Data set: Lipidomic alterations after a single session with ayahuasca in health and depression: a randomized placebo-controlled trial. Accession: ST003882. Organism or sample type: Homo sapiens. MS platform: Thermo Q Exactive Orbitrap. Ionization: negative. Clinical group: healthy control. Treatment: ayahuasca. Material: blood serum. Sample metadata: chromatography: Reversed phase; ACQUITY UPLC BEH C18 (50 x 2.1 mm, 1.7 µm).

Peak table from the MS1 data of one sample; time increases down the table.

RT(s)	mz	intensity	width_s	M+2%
536	301.1656	1.7e5	3	-
536	532.2867	1.7e5	12	-
536	280.9743	1.6e5	5	-
536	913.5574	1.2e5	7	-
537	519.3494	2.5e5	20	-
537	597.2184	2.1e5	33	-
537	168.0197	1.9e5	12	-
537	283.1916	1.7e5	9	-
537	336.9100	1.5e5	60	-
537	327.2540	1.4e5	9	-
537	194.9887	1.4e5	9	-
537	271.2282	1.3e5	17	-
537	294.1795	1.0e5	7	-
538	854.5926	3.3e5	48	-
538	621.2081	2.3e5	57	-
538	839.5735	1.9e5	5	-
538	256.9462	1.9e5	11	-
538	840.5762	1.8e5	4	-
538	565.2675	1.7e5	8	-
538	622.2642	1.4e5	8	-
538	566.3800	1.4e5	5	-
538	361.0116	1.1e5	8	-
538	693.2475	4.1e5	36	-
538	495.3371	3.9e5	59	-
538	217.0133	3.6e5	51	-
538	671.2968	2.9e5	26	-
538	801.2624	2.0e5	17	-
538	548.2589	1.9e5	18	-
538	363.0426	1.8e5	23	-
538	445.2686	1.8e5	12	-
538	116.5793	1.6e5	64	-
538	564.2801	1.5e5	7	-
538	209.9691	1.4e5	12	-
538	248.0803	1.4e5	4	-
538	463.2931	1.3e5	7	-
538	466.0361	1.1e5	7	-
538	545.0139	1.0e5	7	-
539	487.2899	2.8e5	41	-
539	492.2467	2.4e5	35	-
539	217.1079	2.1e5	6	-
